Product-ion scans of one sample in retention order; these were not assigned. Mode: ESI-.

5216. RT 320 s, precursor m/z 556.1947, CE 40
strong (>30%): 120.044 150.057 160.039 168.066 192.067 341.120 373.141 538.183 556.191
medium (5-30%): 50.947 138.057 167.035 177.021 178.024 190.053 197.048 209.047 210.050 240.845 269.068 300.973 301.013 335.131 355.138 480.182 506.163 524.177 548.839

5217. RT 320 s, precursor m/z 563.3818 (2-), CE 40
strong (>30%): 297.077 353.067 383.077
medium (5-30%): 283.061 295.061 296.069 309.077 311.056 323.056 325.071 328.059 337.072 365.067 395.078 413.088 425.087 443.098 473.109 503.120 545.130
weak (<5%): 117.034 161.024 163.039 191.034 203.034 282.053 300.969 301.010 307.061 324.064 335.057 351.052 355.083 356.055 407.077 455.100

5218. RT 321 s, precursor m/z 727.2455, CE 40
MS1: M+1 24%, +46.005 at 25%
strong (>30%): 300.987
medium (5-30%): 101.024 301.044 389.033 474.219 634.574

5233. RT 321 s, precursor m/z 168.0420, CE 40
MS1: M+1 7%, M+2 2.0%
strong (>30%): 153.018
medium (5-30%): 110.000 125.023 137.995
weak (<5%): 82.005 152.988 168.042

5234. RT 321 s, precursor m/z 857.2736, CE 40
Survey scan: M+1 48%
strong (>30%): 149.025 175.005 190.026 205.050 215.015 215.040 300.993
medium (5-30%): 164.048 223.062 633.218

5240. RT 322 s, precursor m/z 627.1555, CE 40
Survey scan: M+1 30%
strong (>30%): 175.041 300.988 627.155
medium (5-30%): 51.904 79.922 113.024 117.841 142.018 160.017 218.823 301.057 319.070 411.122 476.079

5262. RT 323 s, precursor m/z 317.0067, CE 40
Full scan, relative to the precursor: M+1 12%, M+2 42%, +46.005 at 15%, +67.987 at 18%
strong (>30%): 112.985 128.995 144.991 149.001 164.996 169.007 172.987 192.991 212.998 215.821 317.008
medium (5-30%): 59.013 92.995 94.994 96.959 116.995 120.990 140.996 182.988 185.004 189.017 193.011 194.989 202.994 214.995 215.783 228.993 232.985 233.007 243.066 253.014 273.128 287.059 287.096 297.001 300.976

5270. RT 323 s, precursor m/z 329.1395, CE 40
strong (>30%): 160.052 175.076 329.141
medium (5-30%): 96.959 121.028 147.044 150.032 158.037 159.044 161.060 163.039 164.047 173.060 177.055 178.063
weak (<5%): 108.021 120.045 122.037 123.044 137.023 148.040 153.019 161.002 168.066 176.997 192.079 193.087 204.992 224.998 242.059 253.052 257.081 261.129 296.070 300.969 301.012

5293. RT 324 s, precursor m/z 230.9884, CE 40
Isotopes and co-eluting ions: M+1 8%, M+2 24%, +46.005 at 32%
strong (>30%): 182.987 230.987
medium (5-30%): 116.995 144.990 147.005 154.992 190.996 210.984 211.003
weak (<5%): 59.013 68.995 70.993 92.995 94.994 99.005 118.995 119.012 123.006 127.000 128.998 132.991 136.986 142.995 151.001 160.987 161.006 163.002 164.998 166.994 167.014 170.990 171.008 187.021 191.014 202.996 211.021

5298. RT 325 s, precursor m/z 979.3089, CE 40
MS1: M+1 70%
strong (>30%): 122.837 149.025 175.005 190.029 205.052 220.039 220.066 300.987 548.964 612.932

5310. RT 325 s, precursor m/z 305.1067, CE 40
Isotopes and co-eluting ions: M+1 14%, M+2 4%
strong (>30%): 96.959 305.107

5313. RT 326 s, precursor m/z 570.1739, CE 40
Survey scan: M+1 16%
strong (>30%): 108.044 138.055 160.040 192.066 355.093 387.119 570.172
medium (5-30%): 70.035 120.045 147.014 168.067 176.035 182.046 194.046 300.980 322.895 385.111 494.165 526.188 538.158 552.175 556.206

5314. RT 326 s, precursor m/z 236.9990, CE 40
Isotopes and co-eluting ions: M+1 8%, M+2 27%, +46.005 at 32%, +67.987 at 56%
strong (>30%): 132.990 152.996 173.002 216.993 237.001
medium (5-30%): 92.994 104.994 119.049 120.991 125.002 128.996 140.996 142.992 145.029 149.004 151.002 156.991 170.987 176.998 188.997 196.986 197.006 208.986 217.012
weak (<5%): 96.959 129.015 133.027 149.023 161.003 163.040 168.991 169.012 177.018 180.990 192.991 193.011

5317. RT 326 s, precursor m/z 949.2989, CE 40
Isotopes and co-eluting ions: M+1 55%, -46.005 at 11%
strong (>30%): 190.029 205.052 301.003
medium (5-30%): 120.981 223.064 292.223 300.940 381.298 512.588 790.220

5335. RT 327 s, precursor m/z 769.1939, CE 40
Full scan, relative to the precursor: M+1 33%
strong (>30%): 214.990 215.016 284.033 299.056 425.096 545.131
medium (5-30%): 140.934 173.926 207.055 300.995 335.060 467.051 687.535

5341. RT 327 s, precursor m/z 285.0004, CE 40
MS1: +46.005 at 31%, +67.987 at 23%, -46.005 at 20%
strong (>30%): 92.995 116.994 132.990 137.001 152.998 157.007 160.987 178.994 180.993 200.998 216.990 244.988 264.991 285.003
medium (5-30%): 94.994 104.996 108.991 111.005 120.991 128.997 154.994 161.003 168.993 170.989 173.004 176.998 177.015 181.011 182.990 198.984 199.041 202.996 217.110 220.986 221.006 225.001

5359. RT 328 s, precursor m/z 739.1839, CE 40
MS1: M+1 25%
strong (>30%): 219.043 269.046 425.094 545.139
medium (5-30%): 72.940 117.034 219.017 301.008 329.776 388.137 416.496 479.730

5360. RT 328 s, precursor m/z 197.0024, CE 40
strong (>30%): 128.995 129.055 156.991 176.996 197.005
medium (5-30%): 68.995 118.991 120.990 123.008 130.992 137.003 148.986 149.003 151.060 153.091 157.009 166.998 168.993 177.018 182.021
weak (<5%): 90.999 92.996 104.995 111.005 116.996 121.030 125.023 127.001 129.016 132.991 135.081 138.032 153.017 153.056 169.009 179.033

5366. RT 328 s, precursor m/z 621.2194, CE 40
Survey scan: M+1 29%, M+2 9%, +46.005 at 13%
strong (>30%): 166.028 181.050 417.156
medium (5-30%): 151.004 215.746 433.141 538.656

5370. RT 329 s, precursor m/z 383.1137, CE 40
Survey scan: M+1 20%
strong (>30%): 214.178 337.072 352.094 353.071 368.090 383.118
medium (5-30%): 59.013 101.024 116.996 131.072 144.991 166.993 179.072 190.996 193.052 203.110 211.002 221.120 238.996 249.059 250.067 251.074 278.060 279.069 282.056 294.055 300.987 309.082 315.109 322.048 323.059 336.067 338.043 338.084 351.092 353.108

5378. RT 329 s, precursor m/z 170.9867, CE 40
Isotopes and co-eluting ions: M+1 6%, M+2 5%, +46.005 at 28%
strong (>30%): 92.995 104.995 142.992 170.989
medium (5-30%): 102.999 120.990 123.004 127.075 130.994 151.000
weak (<5%): 54.998 68.998 70.993 73.008 82.993 87.005 94.993 101.004 102.956 107.011 111.005 115.000 118.993 123.025 125.021 127.018 128.997 131.012 143.013 143.050 144.047 151.020

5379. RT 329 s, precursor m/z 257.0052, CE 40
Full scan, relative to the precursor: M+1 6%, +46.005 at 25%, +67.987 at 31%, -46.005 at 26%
strong (>30%): 102.999 152.997 173.002 193.009 236.998 257.007
medium (5-30%): 78.999 82.993 90.999 92.995 104.995 111.006 120.990 123.005 125.001 128.996 132.990 140.995 142.992 143.011 154.993 161.002 168.991 170.988 174.999 180.990 188.998 189.114 196.986 197.005 208.985 213.015 216.991 227.036 228.989 242.059

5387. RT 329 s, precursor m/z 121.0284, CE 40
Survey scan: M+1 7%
strong (>30%): 121.028
medium (5-30%): 62.373 79.781
weak (<5%): 65.564

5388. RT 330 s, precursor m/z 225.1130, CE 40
strong (>30%): 59.013 92.995 128.995 156.992 176.997 204.991 225.116
medium (5-30%): 68.995 90.999 108.990 111.005 116.995 120.990 130.992 137.004 140.996 142.991 149.003 153.091 157.011 161.004 164.998 165.018 180.043 181.088 184.987 185.006 195.030 195.066 197.006 205.012 208.976 209.999 210.053 214.859 214.883

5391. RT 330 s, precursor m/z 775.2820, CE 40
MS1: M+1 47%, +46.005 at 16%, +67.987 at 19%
strong (>30%): 78.018 161.943 300.979 635.273

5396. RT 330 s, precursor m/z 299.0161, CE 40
strong (>30%): 111.004 116.994 127.000 131.012 147.005 151.018 154.994 166.993 175.000 182.989 194.989 195.009 197.003 214.995 215.015 215.214 228.992 235.023 269.045 278.991 284.035
medium (5-30%): 92.995 120.990 128.996 137.024 140.997 170.988 176.998 190.995 202.995 210.983 211.043 218.990 238.998 259.007 284.072

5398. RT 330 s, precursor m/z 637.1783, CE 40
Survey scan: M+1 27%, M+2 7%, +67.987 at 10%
strong (>30%): 329.067
medium (5-30%): 271.024 299.019 300.994 314.044 637.174
weak (<5%): 59.013 99.013 205.047 243.031 285.044 313.039 329.025

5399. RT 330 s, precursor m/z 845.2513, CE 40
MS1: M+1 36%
strong (>30%): 190.027 205.051 214.795
medium (5-30%): 149.024 164.048 175.005 191.035 214.770 300.978 301.014 402.067 410.766 562.852 596.033

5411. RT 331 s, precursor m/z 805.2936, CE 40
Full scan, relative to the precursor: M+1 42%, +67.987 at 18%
strong (>30%): 301.001
medium (5-30%): 165.020 180.044 191.036 195.067 225.078 710.451

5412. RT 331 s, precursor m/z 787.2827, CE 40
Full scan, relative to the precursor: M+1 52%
strong (>30%): 149.025 175.005 190.027 205.051 300.992
medium (5-30%): 102.987 105.959 112.105 160.989 216.995 223.064 710.616

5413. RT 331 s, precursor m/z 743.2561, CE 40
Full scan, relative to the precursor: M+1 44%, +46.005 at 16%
strong (>30%): 214.060
medium (5-30%): 63.992 70.028 75.925 146.038 149.025 150.034 164.049 179.073 190.029 205.053 300.973 367.110 369.314 524.109 526.803 563.187 738.073

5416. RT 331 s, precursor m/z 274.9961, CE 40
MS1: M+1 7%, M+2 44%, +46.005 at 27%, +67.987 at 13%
strong (>30%): 92.994 120.990 128.996 140.996 170.989 206.990 211.002 231.006 274.999
medium (5-30%): 79.000 90.999 94.994 99.005 104.996 116.997 130.992 139.000 142.992 147.006 159.007 161.003 161.098 163.002 166.996 171.007 178.993 187.001 190.995 194.990 207.009 214.994 226.997 234.984 235.004 254.991 255.014

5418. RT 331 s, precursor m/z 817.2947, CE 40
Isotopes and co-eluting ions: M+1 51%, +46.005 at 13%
strong (>30%): 69.086 123.056 150.033 165.057 167.081 257.776 270.833 300.967 301.007

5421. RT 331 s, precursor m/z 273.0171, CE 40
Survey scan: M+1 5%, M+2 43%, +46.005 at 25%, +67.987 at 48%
strong (>30%): 92.995 128.995 142.992 149.001 169.007 189.017 204.993 208.984 215.801 232.987 252.994
medium (5-30%): 116.995 118.993 121.010 140.997 156.992 161.003 164.998 166.992 176.998 178.995 184.986 185.005 188.998 192.993 205.011 206.989 209.024 212.999 215.775 225.000 228.993 229.101 233.011 244.986 253.019

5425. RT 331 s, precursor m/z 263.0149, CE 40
strong (>30%): 128.995 159.007 166.992 179.014 194.989 202.994 222.984 223.003 242.991 243.014
medium (5-30%): 68.995 92.996 94.994 96.959 108.990 111.006 116.995 132.991 135.007 136.986 139.001 147.007 149.098 151.001 154.995 155.013 156.990 175.002 176.998 178.994 182.990 195.007 199.002 206.990 214.996 234.985

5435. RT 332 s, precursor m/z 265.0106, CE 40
strong (>30%): 128.995 156.992 176.997 178.992 184.985 197.005 204.991 216.989 221.081 224.998 244.987 245.008
medium (5-30%): 92.995 96.960 108.991 116.995 129.056 132.991 137.003 140.997 141.016 149.003 152.998 157.010 161.004 161.021 163.041 166.994 180.993 181.010 191.037 193.052 194.990 205.011 206.061 250.051

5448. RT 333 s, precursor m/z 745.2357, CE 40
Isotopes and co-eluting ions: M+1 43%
strong (>30%): 216.007 341.088
medium (5-30%): 61.040 160.054 175.078 197.048 300.981 357.704 359.156 601.892

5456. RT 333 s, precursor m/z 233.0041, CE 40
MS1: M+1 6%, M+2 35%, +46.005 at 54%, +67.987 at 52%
strong (>30%): 116.995 212.997 233.008
medium (5-30%): 128.995 144.990 164.998 166.992 172.987 185.005 189.058 192.991 204.989 215.207
weak (<5%): 68.995 92.996 118.994 121.030 125.002 129.016 135.007 137.003 142.995 145.010 149.001 156.992 163.003 165.018 169.011 173.004 182.989 184.986 189.018 193.010 205.009 212.977 215.233

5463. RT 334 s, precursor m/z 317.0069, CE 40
strong (>30%): 112.985 116.995 128.995 144.990 149.001 164.996 169.007 192.991 212.997 214.997 215.769 233.006 256.989 317.009
medium (5-30%): 68.995 92.995 111.006 132.991 140.997 158.989 166.994 172.987 173.004 178.995 189.017 194.989 201.000 215.033 228.994 232.986 253.014 258.056 261.044 276.995 297.003 300.998

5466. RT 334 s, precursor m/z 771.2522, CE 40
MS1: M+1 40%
strong (>30%): 149.025 160.053 164.049 175.077 176.012 190.029 205.053 300.969 301.011 353.093 359.156 367.109
medium (5-30%): 159.045 278.754

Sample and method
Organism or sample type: Triticum aestivum
MS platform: Thermo Q Exactive HF-X Orbitrap
Strain: Zhoumai 22
Method: negative polarity, C18
Material: grain
Extract: 80% methanol
Sample: chromatography: Reversed phase; Thermo Hypersil GOLD C18 (100 x 2.1mm, 1.9um); cultivar: ZM22
Title: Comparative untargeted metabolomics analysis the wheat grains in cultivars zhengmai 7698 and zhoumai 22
